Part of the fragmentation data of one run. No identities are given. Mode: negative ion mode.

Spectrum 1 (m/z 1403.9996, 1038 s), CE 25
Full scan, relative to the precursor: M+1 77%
>10% | 78.9582 152.9955 255.2337 281.2497 391.2275 409.2359 673.4814 1403.9884
<10% | 96.9687 253.2171 280.8600 301.9506 354.2592 417.2428 674.4902

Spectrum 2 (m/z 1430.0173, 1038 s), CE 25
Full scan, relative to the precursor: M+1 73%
>10% | 78.9582 152.9954 253.2177 255.2338 281.2498 391.2262 417.2432 673.4817 699.4998 1430.0112
<10% | 96.9688 281.2141 282.2528 283.2650 301.9039 310.1850 389.2108 409.2368 419.2563 435.2558 615.6561 700.4948

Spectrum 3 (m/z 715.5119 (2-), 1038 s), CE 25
>10% | 152.9958 255.2340 281.2495 282.2534 283.2661 391.2274
<10% | 88.9953 140.4509 144.5591 190.9149 262.2635 417.2436 419.2608

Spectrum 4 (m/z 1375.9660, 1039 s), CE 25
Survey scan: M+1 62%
>10% | 78.9583 110.0419 255.2343 265.0613 375.1233

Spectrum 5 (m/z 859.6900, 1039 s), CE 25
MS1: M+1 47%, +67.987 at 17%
>10% | 83.7273 84.7797 89.1601 149.4326 155.3797 799.6792

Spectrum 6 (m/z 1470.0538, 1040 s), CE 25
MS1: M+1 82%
>10% | 78.9582 152.9956 202.1814 255.2363 281.2499 301.9521

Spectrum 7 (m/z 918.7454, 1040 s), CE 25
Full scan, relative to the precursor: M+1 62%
>10% | 100.8380 127.8034 217.8515 392.0778 902.3206

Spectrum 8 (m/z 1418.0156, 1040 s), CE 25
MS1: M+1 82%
>10% | 78.9582 152.9954 255.2333 269.2501 281.2493 409.2369 673.4808 687.5037 1418.0259

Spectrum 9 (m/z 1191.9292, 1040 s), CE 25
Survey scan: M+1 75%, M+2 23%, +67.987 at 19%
>10% | 112.9850
<10% | 109.0926 215.8177 344.2906 458.4249 692.7363

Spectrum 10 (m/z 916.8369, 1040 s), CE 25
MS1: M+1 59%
>10% | 216.2493 256.2494 281.2497 699.3565 911.9260

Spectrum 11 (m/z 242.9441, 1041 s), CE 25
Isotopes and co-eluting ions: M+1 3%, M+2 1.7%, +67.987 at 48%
>10% | 146.9608 174.9559

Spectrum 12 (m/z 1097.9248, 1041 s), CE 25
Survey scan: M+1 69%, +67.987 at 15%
>10% | 78.9582 168.0431 255.2339 283.2652 753.6320 781.6656 1037.9017
<10% | 89.0122 200.9518 216.0034 920.6927

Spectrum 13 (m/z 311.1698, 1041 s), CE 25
>10% | 174.9560 311.1696
<10% | 146.9608

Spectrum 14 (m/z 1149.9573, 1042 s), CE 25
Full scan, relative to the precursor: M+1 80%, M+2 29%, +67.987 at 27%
>10% | 168.0434 278.7426 301.9477 309.2824 779.6484 1089.9338 1140.4850

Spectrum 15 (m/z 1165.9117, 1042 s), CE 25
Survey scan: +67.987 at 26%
>10% | 112.9850
<10% | 281.1278 299.0085 368.4002 506.1419 765.3261

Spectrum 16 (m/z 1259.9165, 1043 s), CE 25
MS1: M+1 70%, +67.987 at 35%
>10% | 112.9850 198.7999 655.7227 844.7739 1190.9608

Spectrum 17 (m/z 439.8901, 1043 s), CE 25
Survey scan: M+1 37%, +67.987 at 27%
>10% | 215.2442 215.2659 235.9269 372.2302

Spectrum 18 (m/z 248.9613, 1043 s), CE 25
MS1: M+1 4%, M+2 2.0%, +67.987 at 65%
>10% | 112.9850

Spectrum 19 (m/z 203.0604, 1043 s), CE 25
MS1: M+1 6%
>10% | 114.9382 160.8922 161.0130 203.0605
<10% | 115.9201 118.9658 156.9992 158.9973

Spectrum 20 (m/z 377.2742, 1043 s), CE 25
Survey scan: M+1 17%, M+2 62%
>10% | 104.9533 126.8048 296.5214

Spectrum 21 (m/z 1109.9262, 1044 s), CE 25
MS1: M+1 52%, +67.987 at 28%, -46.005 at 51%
>10% | 324.3612 1049.8958 1063.9006

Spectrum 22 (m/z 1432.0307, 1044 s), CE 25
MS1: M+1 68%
>10% | 78.9582 152.9955 255.2341 281.2500 282.2534 283.2654 391.2278 409.2393 417.2446 419.2596 437.2670 673.4872 701.5173 1432.0272
<10% | 96.9689 138.8162 179.0243 210.2633 223.7766 255.2618 404.0699 418.2507 604.7378

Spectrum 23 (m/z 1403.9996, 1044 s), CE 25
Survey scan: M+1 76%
>10% | 78.9583 152.9955 255.2337 281.2494 301.8993 391.2260 409.2385 673.4839
<10% | 253.2193 255.2619 282.2524 283.2651 417.2441 520.3496 672.4749 919.1665 1404.0092

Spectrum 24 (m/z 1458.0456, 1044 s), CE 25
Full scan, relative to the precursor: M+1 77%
>10% | 78.9582 152.9955 255.2345 281.2498 282.2535 283.2654 417.2423 699.4991 701.5151
<10% | 133.0229 137.9970 253.2210 419.2582 1458.0389

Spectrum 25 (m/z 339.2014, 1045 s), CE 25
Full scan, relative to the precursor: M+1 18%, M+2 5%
>10% | 339.2009
<10% | 134.9762 153.8335 202.9635 216.0907 248.2033 330.1898

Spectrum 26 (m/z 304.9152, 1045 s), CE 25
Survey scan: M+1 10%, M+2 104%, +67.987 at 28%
>10% | 146.9613 174.9561
<10% | 301.9462

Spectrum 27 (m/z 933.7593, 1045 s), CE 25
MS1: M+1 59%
>10% | 84.9482 128.1051 151.0443 217.8361 395.0926 418.8600 418.9674 494.4052 695.3254 755.0100 759.1872

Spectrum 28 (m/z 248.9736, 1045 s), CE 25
>10% | 112.9850 248.9741

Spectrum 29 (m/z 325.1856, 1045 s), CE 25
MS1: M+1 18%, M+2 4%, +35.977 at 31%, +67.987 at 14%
>10% | 325.1854
<10% | 151.0554 215.0608 301.9404

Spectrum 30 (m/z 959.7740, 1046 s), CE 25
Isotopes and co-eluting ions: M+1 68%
>10% | 249.1494 293.8632 391.4725 909.0562 948.5977

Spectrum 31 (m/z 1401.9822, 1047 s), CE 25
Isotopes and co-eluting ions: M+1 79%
>10% | 78.9583 152.9960 253.2184 254.2207 255.2347 281.2489 282.2530 301.9001 391.2275 552.4141 671.4709 673.4841 746.0639 1208.8940 1388.4958 1401.9954

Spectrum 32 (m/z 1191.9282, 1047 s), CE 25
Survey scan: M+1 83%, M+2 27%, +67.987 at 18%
>10% | 112.9848 113.9938 171.2001 200.2002 214.9033 388.7167 420.4543 469.9315

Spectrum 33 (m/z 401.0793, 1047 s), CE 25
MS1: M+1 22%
>10% | 112.9850 128.8501 189.9168 217.8382 313.1015 331.1110 357.0901

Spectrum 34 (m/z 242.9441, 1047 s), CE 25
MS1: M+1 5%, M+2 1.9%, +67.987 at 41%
>10% | 146.9608 174.9559

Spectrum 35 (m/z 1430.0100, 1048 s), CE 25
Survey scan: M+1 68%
>10% | 78.9583 152.9952 253.2176 255.2327 281.2495 282.2524 391.2291 417.2442 673.4904 699.5034 1430.0146
<10% | 609.7921 639.7125 682.8883

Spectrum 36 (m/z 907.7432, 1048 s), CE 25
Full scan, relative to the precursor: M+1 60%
>10% | 217.0300 256.9130 299.9292 650.9941 741.9474

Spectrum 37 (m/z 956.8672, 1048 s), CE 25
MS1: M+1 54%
>10% | 87.0108 124.8492 215.8225 223.8053 281.2498 748.3486 805.9066

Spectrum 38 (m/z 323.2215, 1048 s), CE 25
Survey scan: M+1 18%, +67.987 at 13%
>10% | 102.9558 149.9962 240.9892 255.2338 301.9052 323.2218
<10% | 114.8556

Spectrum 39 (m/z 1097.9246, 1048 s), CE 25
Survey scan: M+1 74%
>10% | 78.9582 168.0426 283.2650 753.6316 781.6621 1037.9037
<10% | 216.0002 255.2343 729.6257

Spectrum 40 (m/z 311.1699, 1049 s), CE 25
>10% | 174.9559 311.1696
<10% | 146.9608 242.9431

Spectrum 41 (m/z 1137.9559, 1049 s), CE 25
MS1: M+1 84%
>10% | 168.0431 283.2653 790.0026 1077.9326

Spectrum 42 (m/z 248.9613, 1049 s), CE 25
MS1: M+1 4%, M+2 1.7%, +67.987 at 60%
>10% | 112.9849

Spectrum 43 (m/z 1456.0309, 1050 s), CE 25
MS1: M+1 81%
>10% | 78.9581 152.9955 281.2497 417.2427 435.2549 699.4980
<10% | 120.0647 282.2531 371.7431 419.7815 906.0276

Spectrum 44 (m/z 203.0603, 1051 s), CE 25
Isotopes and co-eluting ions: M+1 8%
>10% | 114.9380 161.0130 203.0606
<10% | 118.9657 156.9993 158.9974 160.8922

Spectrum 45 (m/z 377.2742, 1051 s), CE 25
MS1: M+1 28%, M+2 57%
>10% | 102.4823 112.3615 127.2858 269.2042 309.8961

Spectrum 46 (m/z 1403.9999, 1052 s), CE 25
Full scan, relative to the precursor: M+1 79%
>10% | 78.9581 152.9958 255.2335 281.2497 391.2245 409.2376 417.2432 665.2220 673.4850 1403.9937
<10% | 91.0632 148.0614 148.0782 196.1921 500.3940 1171.3854

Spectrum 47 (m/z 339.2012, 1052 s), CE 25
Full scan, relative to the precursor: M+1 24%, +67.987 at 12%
>10% | 339.2012
<10% | 109.1382 134.9764 149.9205 216.0853 216.1044 322.0832

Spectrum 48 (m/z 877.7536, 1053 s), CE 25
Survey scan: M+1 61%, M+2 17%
>10% | 86.5605 146.6693 604.3394 699.5542

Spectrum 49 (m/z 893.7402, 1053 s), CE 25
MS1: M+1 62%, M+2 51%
>10% | 249.2573 365.3452 602.8024 609.3539 615.5706

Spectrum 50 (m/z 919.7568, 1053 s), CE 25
>10% | 95.0668 106.9203 136.0258 188.0637 301.9043 306.8040 490.4817 741.6115

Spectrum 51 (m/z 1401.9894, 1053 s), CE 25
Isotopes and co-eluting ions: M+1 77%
>10% | 78.9583 152.9958 253.2189 255.2342 281.2498 673.4861 893.1224

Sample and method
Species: Homo sapiens
Instrument: ABI Sciex 6600 TripleTOF
Run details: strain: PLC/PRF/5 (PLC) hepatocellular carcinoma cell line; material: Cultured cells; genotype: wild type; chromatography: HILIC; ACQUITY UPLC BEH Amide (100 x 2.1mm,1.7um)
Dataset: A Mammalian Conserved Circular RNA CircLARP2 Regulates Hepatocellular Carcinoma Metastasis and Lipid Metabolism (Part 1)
